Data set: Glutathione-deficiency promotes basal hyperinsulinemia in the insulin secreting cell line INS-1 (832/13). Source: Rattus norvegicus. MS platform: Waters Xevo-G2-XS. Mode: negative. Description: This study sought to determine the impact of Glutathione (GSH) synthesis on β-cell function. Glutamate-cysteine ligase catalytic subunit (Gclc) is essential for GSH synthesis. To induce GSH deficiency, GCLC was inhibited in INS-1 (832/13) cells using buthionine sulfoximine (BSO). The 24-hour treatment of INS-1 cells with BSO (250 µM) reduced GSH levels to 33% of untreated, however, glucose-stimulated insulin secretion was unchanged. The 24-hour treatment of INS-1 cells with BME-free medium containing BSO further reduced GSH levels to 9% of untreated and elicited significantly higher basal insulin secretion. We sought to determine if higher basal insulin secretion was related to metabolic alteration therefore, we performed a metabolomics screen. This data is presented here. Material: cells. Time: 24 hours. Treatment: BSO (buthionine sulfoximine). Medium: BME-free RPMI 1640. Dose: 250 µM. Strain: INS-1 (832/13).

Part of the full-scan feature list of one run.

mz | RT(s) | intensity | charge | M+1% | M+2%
807.503 | 194 | 1.2e4 | - | - | -
243.169 | 194 | 5.4e3 | - | - | -
255.212 | 195 | 2.7e4 | - | - | -
254.205 | 195 | 1.6e4 | - | - | -
261.054 | 195 | 9.9e3 | - | - | -
404.940 | 195 | 8.2e3 | - | - | -
237.090 | 195 | 7.8e3 | - | - | -
277.186 | 196 | 1.4e4 | - | - | -
276.181 | 196 | 9.8e3 | - | - | -
265.049 | 197 | 1.9e4 | - | - | -
473.142 | 197 | 1.7e4 | 1 | 25 | -
188.082 | 197 | 1.4e4 | - | - | -
473.146 | 198 | 1.6e4 | - | - | -
232.925 | 199 | 1.2e4 | - | - | -
242.962 | 199 | 8.4e3 | - | - | -
271.165 | 199 | 8.2e3 | - | - | -
272.163 | 199 | 5.5e3 | - | - | -
266.034 | 199 | 1.3e4 | - | - | -
248.021 | 199 | 7.7e3 | - | - | -
668.434 | 199 | 6.8e3 | 1 | 36 | -
232.922 | 200 | 1.4e4 | - | - | -
387.165 | 200 | 5.6e3 | - | - | -
224.101 | 200 | 1.6e4 | 1 | 12 | -
231.076 | 200 | 1.1e4 | - | - | -
156.041 | 200 | 7.6e3 | - | - | -
308.139 | 200 | 2.7e4 | 1 | 19 | -
224.104 | 200 | 2.0e4 | 1 | 10 | -
388.105 | 200 | 1.1e4 | 1 | 22 | 36
276.099 | 200 | 6.0e3 | - | - | -
276.103 | 201 | 6.5e3 | - | - | -
232.925 | 201 | 1.3e4 | - | - | -
336.898 | 201 | 7.9e3 | - | - | -
674.387 | 201 | 7.4e3 | 1 | 40 | -
553.123 | 202 | 5.8e3 | 1 | 29 | 44
514.282 | 203 | 4.6e4 | 1 | 24 | 9
237.090 | 203 | 1.1e4 | - | - | -
180.051 | 203 | 1.5e4 | - | - | -
138.029 | 203 | 8.2e3 | - | - | -
448.520 | 204 | 5.5e4 | 1 | 13 | -
268.075 | 204 | 1.4e4 | - | - | -
448.692 | 204 | 1.3e4 | 1 | 35 | -
314.102 | 204 | 8.7e3 | 1 | 25 | -
442.140 | 204 | 7.9e3 | 1 | 28 | 42
260.069 | 204 | 5.8e3 | - | - | -
499.311 | 204 | 5.2e3 | 1 | 33 | -
373.101 | 204 | 9.8e3 | 1 | 24 | -
217.061 | 204 | 5.7e3 | - | - | -
275.090 | 205 | 7.5e3 | - | - | -
641.210 | 205 | 6.1e3 | 1 | 38 | 18
181.051 | 205 | 5.3e3 | 1 | 19 | -
371.103 | 205 | 2.4e4 | 1 | 20 | -
229.153 | 205 | 7.3e3 | - | - | -
239.188 | 205 | 7.8e4 | - | - | -
238.186 | 205 | 1.5e4 | - | - | -
229.156 | 205 | 7.3e3 | - | - | -
218.091 | 205 | 1.8e4 | - | - | -
174.102 | 205 | 5.5e3 | - | - | -
235.146 | 206 | 2.5e4 | - | - | -
365.163 | 206 | 1.7e4 | 1 | 23 | -
189.053 | 206 | 1.5e4 | - | - | -
490.265 | 206 | 7.8e3 | 1 | 29 | -
293.151 | 206 | 7.4e3 | 1 | 22 | -
543.290 | 206 | 6.1e3 | - | - | -
358.196 | 206 | 5.3e3 | - | - | -
308.200 | 206 | 2.0e4 | - | - | -
307.197 | 206 | 1.5e4 | - | - | -
260.069 | 207 | 2.0e4 | - | - | -
699.217 | 207 | 5.2e3 | 1 | 43 | -
350.186 | 207 | 1.0e4 | - | - | -
597.304 | 207 | 6.4e3 | - | - | -
270.218 | 207 | 6.2e3 | - | - | -
178.017 | 207 | 8.8e3 | - | - | -
313.236 | 207 | 5.9e3 | - | - | -
287.143 | 208 | 5.6e4 | - | - | -
300.038 | 208 | 2.8e4 | - | - | -
168.013 | 208 | 2.4e4 | 1 | 20 | -
297.075 | 208 | 2.2e4 | - | - | -
106.979 | 208 | 2.1e4 | - | - | -
158.027 | 208 | 2.0e4 | - | - | -
243.134 | 208 | 1.6e4 | - | - | -
252.088 | 208 | 8.8e3 | - | - | -
124.006 | 208 | 7.2e3 | - | - | -
257.145 | 208 | 7.0e3 | - | - | -
343.214 | 208 | 6.6e3 | - | - | -
263.103 | 208 | 6.0e3 | - | - | -
456.211 | 208 | 5.9e3 | - | - | -
403.306 | 208 | 5.5e3 | - | - | -
225.172 | 208 | 6.3e4 | - | - | -
407.278 | 208 | 6.3e4 | 1 | 21 | -
309.100 | 208 | 5.9e4 | - | - | -
124.989 | 208 | 5.5e4 | - | - | -
329.093 | 208 | 5.1e4 | - | - | -
210.017 | 208 | 4.1e4 | - | - | -
281.027 | 208 | 3.2e4 | - | - | -
224.168 | 208 | 2.9e4 | - | - | -
221.128 | 208 | 1.7e4 | - | - | -
137.985 | 208 | 1.4e4 | - | - | -
79.956 | 208 | 1.4e4 | - | - | -
226.039 | 208 | 1.1e4 | - | - | -
345.253 | 208 | 1.0e4 | - | - | -
337.059 | 208 | 1.0e4 | - | - | -
194.049 | 208 | 9.3e3 | - | - | -
311.102 | 208 | 8.9e3 | - | - | -
258.099 | 208 | 8.2e3 | - | - | -
180.033 | 208 | 7.9e3 | - | - | -
344.250 | 208 | 7.6e3 | - | - | -
278.162 | 208 | 7.2e3 | - | - | -
468.369 | 208 | 7.0e3 | 1 | 33 | -
211.945 | 208 | 6.7e3 | - | - | -
181.027 | 208 | 6.6e3 | - | - | -
251.101 | 208 | 5.3e3 | - | - | -
284.046 | 208 | 1.1e4 | - | - | -
310.098 | 208 | 5.9e3 | - | - | -
197.956 | 209 | 2.9e4 | - | - | -
242.959 | 209 | 6.6e3 | - | - | -
380.906 | 209 | 4.4e4 | 1 | 20 | 13
302.928 | 209 | 2.7e4 | - | - | -
222.990 | 209 | 2.4e4 | - | - | -
253.071 | 209 | 1.8e4 | 1 | 20 | -
199.953 | 209 | 1.3e4 | - | - | -
154.946 | 209 | 1.3e4 | - | - | -
301.930 | 209 | 1.1e4 | - | - | -
282.956 | 209 | 1.1e4 | - | - | -
234.926 | 209 | 8.8e3 | - | - | -
362.894 | 209 | 8.7e3 | 1 | 30 | -
277.929 | 209 | 8.1e3 | - | - | -
252.940 | 209 | 7.7e3 | - | - | -
303.927 | 209 | 5.7e3 | - | - | -
257.924 | 209 | 5.6e4 | - | - | -
276.930 | 209 | 5.1e4 | 1 | 17 | -
312.906 | 209 | 4.3e4 | 1 | 24 | 42
259.921 | 209 | 4.1e4 | - | - | -
330.918 | 209 | 3.7e4 | 1 | 22 | 44
300.968 | 209 | 2.6e4 | - | - | -
260.919 | 209 | 2.6e4 | - | - | -
214.913 | 209 | 2.4e4 | 1 | 13 | 12
379.908 | 209 | 1.6e4 | - | - | -
404.942 | 209 | 1.6e4 | - | - | -
275.933 | 209 | 1.1e4 | - | - | -
348.054 | 209 | 1.1e4 | 1 | 18 | 41
325.188 | 209 | 1.1e4 | - | - | -
360.934 | 209 | 9.4e3 | - | - | -
318.887 | 209 | 8.4e3 | 1 | 29 | 20
329.922 | 209 | 7.5e3 | - | - | -
403.945 | 209 | 7.0e3 | - | - | -
540.176 | 209 | 6.4e3 | 1 | 34 | 48
484.878 | 209 | 6.2e3 | 1 | 39 | -
311.167 | 209 | 6.0e3 | - | - | -
159.844 | 210 | 1.1e4 | - | - | -
344.975 | 210 | 9.9e3 | - | - | -
311.911 | 210 | 9.4e3 | - | - | -
134.883 | 210 | 8.7e3 | - | - | -
381.901 | 210 | 7.6e3 | - | - | -
166.834 | 210 | 7.1e3 | - | - | -
508.914 | 210 | 5.1e3 | - | - | -
249.054 | 210 | 6.2e4 | - | - | -
219.045 | 210 | 4.0e4 | 1 | 10 | -
342.978 | 210 | 6.6e3 | - | - | -
307.014 | 210 | 5.4e3 | - | - | -
172.956 | 210 | 1.3e4 | - | - | -
161.841 | 210 | 1.2e4 | - | - | -
182.011 | 210 | 7.6e3 | - | - | -
275.090 | 210 | 7.2e3 | - | - | -
256.962 | 210 | 6.7e3 | - | - | -
250.980 | 210 | 6.1e3 | - | - | -
222.076 | 210 | 3.4e4 | - | - | -
293.180 | 211 | 1.8e4 | - | - | -
292.178 | 211 | 1.2e4 | - | - | -
164.071 | 211 | 7.5e4 | 1 | 9 | -
330.166 | 211 | 3.1e4 | - | - | -
329.164 | 211 | 2.5e4 | - | - | -
236.057 | 211 | 1.1e4 | - | - | -
328.161 | 211 | 9.1e3 | - | - | -
295.104 | 212 | 1.5e4 | 1 | 16 | 35
440.870 | 212 | 1.1e4 | 1 | 29 | 22
236.054 | 212 | 1.1e4 | - | - | -
460.306 | 212 | 5.3e3 | 1 | 28 | -
407.278 | 212 | 5.1e4 | 1 | 24 | -
501.200 | 212 | 9.6e3 | 1 | 44 | 99
396.865 | 212 | 6.3e3 | - | - | -
250.148 | 212 | 7.3e4 | - | - | -
241.118 | 212 | 6.1e4 | 1 | 12 | 2
207.161 | 212 | 3.4e4 | - | - | -
336.897 | 212 | 2.0e4 | 1 | 23 | 19
208.933 | 212 | 1.9e4 | 1 | 11 | 46
206.158 | 212 | 1.6e4 | - | - | -
221.058 | 212 | 1.2e4 | - | - | -
253.155 | 212 | 6.8e3 | - | - | -
252.442 | 212 | 6.0e3 | - | - | -
155.057 | 212 | 5.6e3 | - | - | -
300.038 | 213 | 8.9e3 | - | - | -
555.348 | 213 | 8.7e3 | 1 | 28 | -
662.333 | 213 | 5.9e3 | 1 | 31 | -
597.182 | 214 | 7.9e4 | 1 | 24 | 39
164.837 | 214 | 1.6e4 | - | - | -
155.909 | 214 | 1.6e4 | 1 | 15 | 79
325.197 | 214 | 1.1e4 | 1 | 25 | -
642.361 | 214 | 6.0e3 | 1 | 24 | -
191.037 | 214 | 6.0e4 | - | - | -
147.031 | 214 | 5.3e4 | - | - | -
